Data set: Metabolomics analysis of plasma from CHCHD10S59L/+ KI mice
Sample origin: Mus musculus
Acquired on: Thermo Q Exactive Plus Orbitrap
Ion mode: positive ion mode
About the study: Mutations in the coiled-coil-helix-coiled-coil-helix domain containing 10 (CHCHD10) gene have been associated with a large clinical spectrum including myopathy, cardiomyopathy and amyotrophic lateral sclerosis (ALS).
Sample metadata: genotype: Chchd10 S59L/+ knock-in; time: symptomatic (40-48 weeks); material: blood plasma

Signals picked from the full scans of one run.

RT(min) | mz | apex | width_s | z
5.21 | 59.061 | 4.2e5 | 54 | -
5.21 | 141.066 | 4.1e5 | 1 | -
5.21 | 97.040 | 3.9e5 | 1 | -
5.21 | 245.114 | 3.9e5 | 2 | -
5.21 | 95.061 | 3.8e5 | 1 | -
5.22 | 370.296 | 1.8e6 | 9 | 1
5.24 | 112.076 | 6.0e5 | 12 | 1
5.25 | 564.361 | 4.7e5 | 7 | 1
5.25 | 305.135 | 1.5e6 | 1 | 1
5.25 | 170.118 | 1.2e6 | 2 | -
5.25 | 143.082 | 1.0e6 | 2 | -
5.25 | 125.071 | 9.8e5 | 1 | -
5.25 | 330.203 | 9.1e5 | 1 | -
5.25 | 173.092 | 9.0e5 | 2 | -
5.25 | 171.077 | 8.8e5 | 2 | -
5.25 | 325.249 | 8.0e5 | 1 | 1
5.25 | 189.087 | 7.4e5 | 2 | -
5.25 | 446.249 | 6.9e5 | 1 | -
5.25 | 231.098 | 6.4e5 | 1 | -
5.25 | 153.066 | 6.3e5 | 1 | -
5.25 | 203.103 | 6.3e5 | 2 | -
5.25 | 113.071 | 5.6e5 | 2 | -
5.25 | 157.098 | 5.4e5 | 1 | -
5.25 | 185.093 | 5.3e5 | 1 | -
5.25 | 112.051 | 4.9e5 | 1 | -
5.25 | 180.087 | 4.7e5 | 2 | -
5.25 | 201.087 | 4.7e5 | 1 | -
5.25 | 142.123 | 4.7e5 | 7 | -
5.25 | 319.151 | 4.6e5 | 1 | -
5.25 | 254.095 | 4.2e5 | 1 | -
5.25 | 245.114 | 4.1e5 | 2 | -
5.25 | 95.061 | 3.9e5 | 1 | -
5.25 | 141.066 | 3.9e5 | 2 | -
5.25 | 155.082 | 3.7e5 | 2 | -
5.26 | 120.102 | 3.8e5 | 105 | -
5.29 | 174.149 | 9.8e5 | 6 | -
5.29 | 130.159 | 6.4e5 | 72 | -
5.29 | 99.092 | 5.2e5 | 6 | -
5.30 | 275.143 | 1.0e6 | 19 | -
5.31 | 102.128 | 7.6e5 | 8 | 1
5.33 | 116.082 | 4.4e5 | 6 | -
5.34 | 446.248 | 3.6e5 | 1 | -
5.35 | 346.223 | 4.0e5 | 6 | -
5.35 | 368.281 | 5.0e5 | 7 | -
5.37 | 325.249 | 7.6e5 | 1 | -
5.37 | 446.249 | 7.0e5 | 1 | -
5.37 | 210.161 | 4.4e5 | 1 | -
5.37 | 302.197 | 4.2e5 | 1 | -
5.37 | 254.095 | 4.0e5 | 1 | -
5.38 | 297.182 | 5.8e5 | 6 | 1
5.40 | 170.118 | 2.4e6 | 1 | -
5.40 | 173.092 | 2.3e6 | 1 | -
5.40 | 111.056 | 2.3e6 | 1 | 1
5.40 | 171.077 | 1.9e6 | 1 | -
5.40 | 189.087 | 1.8e6 | 1 | -
5.40 | 125.071 | 1.8e6 | 1 | -
5.40 | 113.071 | 1.7e6 | 1 | -
5.40 | 305.135 | 1.5e6 | 1 | 1
5.40 | 203.103 | 1.3e6 | 1 | -
5.40 | 231.098 | 1.3e6 | 1 | -
5.40 | 330.203 | 1.3e6 | 1 | -
5.40 | 157.098 | 1.2e6 | 1 | -
5.40 | 153.066 | 1.1e6 | 1 | -
5.40 | 95.061 | 1.1e6 | 1 | -
5.40 | 201.087 | 1.0e6 | 1 | -
5.40 | 81.046 | 9.8e5 | 1 | -
5.40 | 180.087 | 9.3e5 | 1 | -
5.40 | 185.093 | 9.3e5 | 1 | -
5.40 | 141.066 | 9.1e5 | 1 | -
5.40 | 245.114 | 7.6e5 | 1 | -
5.40 | 97.040 | 7.5e5 | 1 | -
5.40 | 155.082 | 7.1e5 | 1 | -
5.40 | 196.108 | 6.8e5 | 9 | -
5.40 | 217.082 | 6.6e5 | 1 | -
5.40 | 112.051 | 6.4e5 | 1 | -
5.40 | 159.077 | 6.2e5 | 1 | -
5.40 | 127.087 | 6.2e5 | 1 | -
5.40 | 99.056 | 6.1e5 | 1 | -
5.40 | 187.072 | 6.1e5 | 1 | -
5.40 | 104.108 | 5.7e5 | 1 | -
5.40 | 129.066 | 5.7e5 | 1 | -
5.40 | 187.108 | 5.6e5 | 1 | -
5.40 | 233.114 | 5.6e5 | 1 | -
5.40 | 270.182 | 5.3e5 | 2 | -
5.40 | 97.077 | 5.2e5 | 1 | -
5.40 | 233.187 | 4.8e5 | 1 | -
5.40 | 219.098 | 4.4e5 | 1 | -
5.40 | 139.051 | 4.4e5 | 1 | -
5.40 | 240.171 | 4.1e5 | 2 | -
5.40 | 319.151 | 4.1e5 | 1 | -
5.40 | 169.061 | 4.1e5 | 2 | -
5.40 | 302.197 | 4.1e5 | 1 | -
5.40 | 284.198 | 3.9e5 | 3 | -
5.40 | 254.095 | 3.7e5 | 1 | -
5.40 | 137.046 | 3.7e5 | 1 | -
5.40 | 123.056 | 3.6e5 | 1 | -
5.41 | 242.151 | 3.7e5 | 6 | 1
5.42 | 112.076 | 6.1e5 | 17 | -
5.47 | 359.190 | 2.1e6 | 6 | 1
5.48 | 188.129 | 1.1e6 | 2 | -
5.48 | 97.040 | 9.6e5 | 2 | -
5.48 | 146.981 | 5.7e5 | 2 | -
5.48 | 233.187 | 5.5e5 | 2 | -
5.50 | 125.071 | 2.2e6 | 2 | 1
5.50 | 111.056 | 2.1e6 | 2 | -
5.50 | 134.118 | 2.1e6 | 7 | 1
5.50 | 173.093 | 2.0e6 | 2 | 1
5.50 | 113.072 | 1.7e6 | 2 | -
5.50 | 192.160 | 1.7e6 | 2 | 1
5.50 | 231.098 | 1.6e6 | 2 | 1
5.50 | 171.077 | 1.6e6 | 2 | 1
5.50 | 157.098 | 1.4e6 | 2 | -
5.50 | 144.983 | 1.3e6 | 2 | -
5.50 | 95.061 | 1.1e6 | 2 | -
5.50 | 305.135 | 1.1e6 | 2 | 1
5.50 | 153.066 | 1.1e6 | 2 | 1
5.50 | 201.087 | 1.1e6 | 2 | -
5.50 | 330.203 | 1.1e6 | 2 | 1
5.50 | 185.093 | 9.2e5 | 2 | -
5.50 | 127.087 | 9.0e5 | 2 | -
5.50 | 81.046 | 8.8e5 | 2 | -
5.50 | 210.161 | 8.6e5 | 2 | -
5.50 | 325.249 | 8.3e5 | 2 | -
5.50 | 141.066 | 8.2e5 | 2 | -
5.50 | 446.249 | 8.0e5 | 1 | -
5.50 | 97.077 | 7.9e5 | 2 | -
5.50 | 245.114 | 7.7e5 | 2 | 1
5.50 | 217.083 | 7.6e5 | 2 | -
5.50 | 155.082 | 7.5e5 | 2 | -
5.50 | 270.182 | 7.1e5 | 2 | -
5.50 | 142.123 | 6.5e5 | 2 | -
5.50 | 159.077 | 6.4e5 | 2 | -
5.50 | 187.072 | 6.3e5 | 2 | -
5.50 | 104.108 | 6.2e5 | 2 | -
5.50 | 302.197 | 6.1e5 | 1 | -
5.50 | 240.171 | 5.8e5 | 2 | -
5.50 | 129.066 | 5.7e5 | 2 | -
5.50 | 254.095 | 5.7e5 | 2 | -
5.50 | 124.113 | 5.6e5 | 1 | -
5.50 | 284.198 | 5.5e5 | 2 | -
5.50 | 112.051 | 5.5e5 | 2 | -
5.50 | 375.211 | 5.5e5 | 2 | 1
5.50 | 187.108 | 5.4e5 | 2 | -
5.50 | 109.077 | 5.3e5 | 2 | -
5.50 | 99.056 | 5.1e5 | 2 | -
5.50 | 69.046 | 5.0e5 | 2 | -
5.50 | 254.187 | 4.9e5 | 2 | -
5.50 | 224.176 | 4.8e5 | 2 | -
5.50 | 196.145 | 4.7e5 | 2 | -
5.50 | 238.156 | 4.6e5 | 2 | -
5.50 | 300.193 | 4.4e5 | 8 | -
5.50 | 59.061 | 4.4e5 | 32 | -
5.50 | 261.109 | 4.2e5 | 2 | -
5.50 | 139.051 | 4.2e5 | 3 | -
5.50 | 169.061 | 4.2e5 | 2 | -
5.50 | 111.092 | 3.9e5 | 9 | -
5.50 | 221.111 | 3.8e5 | 2 | 1
5.50 | 137.046 | 3.6e5 | 2 | -
5.50 | 189.087 | 1.6e6 | 2 | 1
5.50 | 203.103 | 1.2e6 | 2 | 1
5.50 | 180.087 | 8.3e5 | 3 | -
5.50 | 494.813 | 7.4e5 | 3 | 1
5.50 | 471.797 | 5.4e5 | 2 | -
5.50 | 233.114 | 4.9e5 | 2 | -
5.50 | 219.098 | 4.8e5 | 2 | -
5.51 | 223.989 | 8.6e5 | 3 | -
5.51 | 114.092 | 6.3e5 | 62 | -
5.51 | 527.851 | 5.1e5 | 30 | 1
5.51 | 504.835 | 4.2e5 | 30 | 1
5.51 | 267.117 | 1.5e6 | 4 | 1
5.51 | 192.123 | 4.1e5 | 5 | -
5.52 | 446.249 | 6.4e5 | 1 | -
5.52 | 296.259 | 4.1e5 | 3 | -
5.56 | 321.218 | 8.0e5 | 6 | -
5.59 | 86.097 | 6.5e5 | 7 | 1
5.59 | 344.281 | 1.1e6 | 6 | 1
5.63 | 74.061 | 1.4e6 | 11 | 1
5.63 | 143.082 | 9.4e5 | 1 | -
5.63 | 170.118 | 7.8e5 | 1 | 1
5.63 | 173.092 | 6.2e5 | 1 | -
5.63 | 189.087 | 5.7e5 | 1 | -
5.63 | 171.077 | 5.6e5 | 1 | -
5.63 | 113.072 | 5.1e5 | 1 | -
5.63 | 203.103 | 4.7e5 | 2 | -
5.63 | 81.045 | 4.5e5 | 1 | -
5.63 | 231.098 | 4.1e5 | 1 | -
5.65 | 112.076 | 6.2e5 | 7 | -
5.71 | 315.229 | 4.9e5 | 7 | 1
5.71 | 187.181 | 3.6e5 | 4 | -
5.72 | 215.176 | 5.5e5 | 6 | -
5.73 | 83.061 | 2.4e6 | 52 | -
5.73 | 143.082 | 2.3e6 | 1 | -
5.73 | 113.071 | 1.5e6 | 1 | -
5.73 | 111.056 | 1.5e6 | 1 | -
5.73 | 342.140 | 1.4e6 | 7 | 1
5.73 | 126.022 | 1.2e6 | 1 | -
5.73 | 125.071 | 1.2e6 | 1 | -
5.73 | 189.087 | 1.1e6 | 1 | -
5.73 | 171.077 | 1.1e6 | 1 | -
5.73 | 173.092 | 1.1e6 | 1 | -
5.73 | 97.040 | 1.1e6 | 1 | -
5.73 | 188.129 | 1.1e6 | 1 | -
5.73 | 231.098 | 1.0e6 | 1 | -
5.73 | 203.103 | 9.1e5 | 1 | -
5.73 | 157.097 | 8.7e5 | 1 | -
5.73 | 81.045 | 8.3e5 | 1 | -
5.73 | 201.087 | 7.6e5 | 1 | -
5.73 | 95.061 | 7.1e5 | 1 | -
5.73 | 153.066 | 6.6e5 | 1 | -
5.73 | 233.186 | 6.4e5 | 1 | -
5.73 | 141.066 | 6.1e5 | 1 | -
5.73 | 127.087 | 6.0e5 | 1 | -
5.73 | 97.077 | 5.8e5 | 1 | -
5.73 | 185.093 | 5.7e5 | 1 | -
5.73 | 99.056 | 5.7e5 | 1 | -
5.73 | 325.249 | 5.6e5 | 1 | 1
5.73 | 146.981 | 5.6e5 | 1 | -
5.73 | 210.161 | 5.5e5 | 2 | -
5.73 | 192.160 | 5.5e5 | 1 | -
5.73 | 124.087 | 5.4e5 | 165 | -
5.73 | 217.082 | 5.3e5 | 2 | -
5.73 | 69.046 | 5.3e5 | 1 | -
5.73 | 330.203 | 5.3e5 | 2 | -
5.73 | 305.135 | 5.2e5 | 1 | -
5.73 | 104.108 | 5.1e5 | 1 | -
5.73 | 180.087 | 4.8e5 | 1 | -
5.73 | 159.077 | 4.8e5 | 2 | -
5.73 | 245.114 | 4.7e5 | 1 | -
5.73 | 155.082 | 4.6e5 | 1 | -
5.73 | 142.123 | 4.5e5 | 1 | -
5.73 | 129.066 | 4.1e5 | 2 | -
5.74 | 174.124 | 3.9e5 | 5 | -
5.74 | 559.333 | 1.5e6 | 3 | 1
5.76 | 98.097 | 1.1e6 | 6 | 1
5.78 | 287.234 | 1.2e6 | 5 | 1
5.78 | 363.229 | 5.4e5 | 5 | -
5.80 | 131.090 | 6.1e5 | 124 | -
5.81 | 112.076 | 6.4e5 | 16 | -
5.81 | 681.498 | 4.0e5 | 3 | 2
5.84 | 146.060 | 1.8e6 | 1 | -
5.84 | 608.387 | 4.3e5 | 5 | 1
5.84 | 342.140 | 8.6e5 | 4 | 1
5.85 | 143.082 | 7.1e5 | 2 | -
5.85 | 125.071 | 7.1e5 | 1 | -
5.85 | 111.056 | 6.4e5 | 3 | -
5.85 | 231.098 | 4.2e5 | 2 | -
5.85 | 325.249 | 4.0e5 | 3 | -
5.85 | 203.103 | 3.7e5 | 2 | -
5.85 | 189.087 | 3.6e5 | 2 | -
5.85 | 95.061 | 3.6e5 | 1 | -
5.85 | 456.333 | 5.2e5 | 5 | 1
5.85 | 335.197 | 3.6e5 | 5 | 1
5.86 | 72.082 | 9.8e5 | 46 | 1
5.86 | 170.118 | 6.8e5 | 4 | -
5.87 | 577.413 | 3.7e5 | 3 | 1
5.87 | 100.076 | 3.7e5 | 30 | -
5.88 | 507.334 | 6.7e5 | 2 | 1
5.88 | 191.107 | 5.8e5 | 8 | 1
5.88 | 181.109 | 3.7e5 | 3 | -
5.88 | 337.213 | 7.9e5 | 2 | 1
5.88 | 143.073 | 7.5e5 | 4 | -
5.88 | 158.084 | 4.9e5 | 5 | -
5.88 | 243.054 | 4.8e5 | 4 | 1
5.89 | 160.076 | 6.6e5 | 4 | 1
5.89 | 170.060 | 2.2e6 | 4 | -
5.89 | 226.144 | 1.0e6 | 7 | 1
5.89 | 117.058 | 7.8e5 | 2 | -
5.89 | 366.276 | 7.3e5 | 3 | 1
5.89 | 142.065 | 7.1e5 | 3 | 1
5.89 | 115.055 | 6.2e5 | 3 | -
5.89 | 158.118 | 5.3e5 | 5 | -
5.89 | 666.190 | 3.9e5 | 2 | 1
5.90 | 130.065 | 1.3e6 | 3 | -
5.90 | 157.076 | 8.7e5 | 5 | -
5.90 | 409.188 | 3.6e5 | 2 | 1
5.90 | 218.093 | 4.3e5 | 4 | -
5.91 | 190.078 | 7.6e5 | 4 | -
5.91 | 246.134 | 4.1e5 | 11 | -
5.91 | 209.092 | 1.8e6 | 3 | 1
5.91 | 144.066 | 1.4e6 | 10 | -
5.91 | 166.087 | 1.0e6 | 17 | -
5.91 | 120.081 | 9.3e5 | 11 | -
5.91 | 111.056 | 7.9e5 | 3 | -
5.91 | 192.065 | 7.6e5 | 3 | 1
5.91 | 125.071 | 7.2e5 | 1 | -
5.91 | 145.076 | 4.8e5 | 5 | -
5.91 | 171.077 | 4.5e5 | 1 | -
5.91 | 231.098 | 4.3e5 | 3 | -
5.91 | 330.203 | 4.2e5 | 4 | -
5.92 | 329.244 | 1.2e6 | 2 | 1
5.92 | 86.061 | 6.4e5 | 39 | -
5.92 | 227.080 | 2.1e6 | 2 | 1
5.92 | 323.234 | 1.4e6 | 2 | 1
5.93 | 316.249 | 1.0e6 | 3 | 1
5.93 | 366.313 | 4.4e5 | 3 | 1
5.94 | 143.082 | 6.3e5 | 2 | -
5.94 | 160.097 | 5.5e5 | 9 | -
5.94 | 173.093 | 4.2e5 | 2 | -
5.94 | 113.071 | 3.8e5 | 3 | -
5.94 | 189.087 | 3.5e5 | 2 | -
5.94 | 249.062 | 2.7e6 | 4 | 1
5.95 | 385.037 | 6.4e5 | 3 | 1
5.95 | 545.317 | 3.8e5 | 3 | 1
5.96 | 98.097 | 5.5e5 | 3 | 1
5.96 | 252.075 | 4.7e5 | 5 | -
5.97 | 116.108 | 2.3e6 | 3 | 1
5.97 | 72.082 | 1.3e6 | 7 | 1
5.97 | 248.126 | 2.0e6 | 4 | 1
5.97 | 173.079 | 5.8e5 | 4 | -
5.97 | 217.105 | 4.4e5 | 6 | -
5.99 | 191.082 | 9.2e5 | 4 | 1
5.99 | 497.348 | 4.0e5 | 3 | 1
6.00 | 61.041 | 5.9e5 | 2 | -
6.00 | 174.124 | 5.3e5 | 4 | -
6.00 | 200.053 | 3.6e5 | 5 | -
6.01 | 102.092 | 5.8e5 | 62 | -
6.06 | 568.895 | 1.3e6 | 9 | 1
6.06 | 805.350 | 1.4e6 | 7 | 1
6.06 | 668.872 | 1.1e6 | 6 | -
6.06 | 771.356 | 1.0e6 | 7 | -
6.06 | 840.846 | 3.9e5 | 7 | -
6.08 | 772.859 | 8.9e5 | 8 | -
6.08 | 703.368 | 6.0e5 | 4 | -
6.08 | 170.079 | 1.9e6 | 9 | -
6.08 | 128.071 | 1.1e6 | 1 | -
6.08 | 160.969 | 9.6e5 | 9 | -
6.09 | 184.058 | 4.8e5 | 9 | -
6.09 | 636.883 | 1.2e6 | 8 | -
6.09 | 839.845 | 9.8e5 | 8 | -
6.09 | 295.943 | 6.2e5 | 9 | -
6.09 | 135.003 | 4.3e5 | 9 | -
6.09 | 201.093 | 3.6e5 | 15 | -
6.10 | 132.004 | 1.6e6 | 10 | -
6.10 | 839.344 | 5.0e5 | 6 | -
6.10 | 771.857 | 2.3e6 | 9 | -
6.10 | 364.932 | 1.3e6 | 9 | -
6.10 | 228.085 | 6.1e5 | 10 | -
6.10 | 156.063 | 5.5e5 | 9 | -
6.11 | 91.981 | 1.5e6 | 9 | -
6.11 | 737.362 | 9.6e5 | 6 | -
6.11 | 90.968 | 7.9e5 | 5 | -
6.11 | 226.861 | 6.7e5 | 5 | -
6.11 | 158.943 | 5.8e5 | 5 | -
6.11 | 92.982 | 5.3e5 | 10 | -
6.11 | 90.954 | 4.1e5 | 3 | -
6.11 | 159.968 | 2.4e6 | 9 | -
6.11 | 365.126 | 3.8e5 | 5 | -
6.12 | 737.862 | 3.9e5 | 6 | -
6.12 | 128.071 | 1.2e6 | 3 | -
6.12 | 446.248 | 4.9e5 | 2 | -
6.13 | 488.874 | 2.3e6 | 2 | 1
6.13 | 624.849 | 2.3e6 | 2 | 1
6.13 | 352.899 | 2.2e6 | 3 | -
6.13 | 556.861 | 2.1e6 | 3 | -
6.13 | 230.064 | 2.1e6 | 6 | 1
6.13 | 218.920 | 2.0e6 | 3 | -
6.13 | 692.837 | 1.6e6 | 3 | 1
6.13 | 760.825 | 1.4e6 | 2 | 1
6.13 | 558.858 | 7.0e5 | 3 | -
6.13 | 354.895 | 7.0e5 | 4 | -
6.13 | 828.813 | 6.1e5 | 3 | -
6.13 | 375.211 | 5.7e5 | 2 | -
6.13 | 765.840 | 5.7e5 | 3 | 1
6.13 | 799.833 | 5.3e5 | 4 | -
6.13 | 144.982 | 4.2e5 | 8 | -
6.13 | 410.858 | 4.0e5 | 1 | -
6.13 | 104.108 | 3.6e5 | 3 | -
6.13 | 80.949 | 2.7e6 | 4 | -
6.13 | 211.069 | 1.3e6 | 13 | 1
6.14 | 82.946 | 8.9e5 | 3 | -
6.14 | 226.916 | 1.0e6 | 3 | -
6.14 | 202.069 | 7.4e5 | 9 | -
6.14 | 227.044 | 4.0e5 | 6 | -
6.14 | 327.117 | 4.0e5 | 9 | -
6.14 | 90.987 | 3.8e5 | 5 | -
6.15 | 364.122 | 2.5e6 | 6 | -
6.15 | 116.071 | 1.8e6 | 7 | -
6.15 | 319.151 | 1.0e6 | 6 | 1
6.17 | 83.061 | 1.2e6 | 8 | -
6.18 | 74.097 | 6.5e5 | 3 | -
6.18 | 72.082 | 6.2e5 | 4 | -
6.18 | 121.085 | 6.1e5 | 1 | -
6.19 | 217.105 | 3.6e5 | 22 | -
6.20 | 400.027 | 1.1e6 | 4 | 1
6.20 | 468.015 | 5.5e5 | 4 | 1
6.20 | 169.986 | 4.0e5 | 5 | -
6.20 | 310.058 | 2.0e6 | 4 | 1
6.20 | 332.040 | 1.9e6 | 4 | 1
6.21 | 270.065 | 2.6e6 | 4 | 1
6.21 | 288.076 | 1.1e6 | 4 | 1
6.22 | 116.108 | 5.6e5 | 6 | -
6.22 | 310.020 | 1.2e6 | 2 | 1
6.22 | 72.082 | 8.1e5 | 6 | -
6.22 | 378.008 | 5.8e5 | 2 | -
6.22 | 507.273 | 3.8e5 | 1 | -
6.22 | 266.056 | 2.0e6 | 2 | 1
6.22 | 288.038 | 1.4e6 | 3 | 1
6.22 | 123.056 | 1.0e6 | 3 | -
6.22 | 206.024 | 4.9e5 | 2 | -
6.23 | 118.066 | 8.2e5 | 2 | -
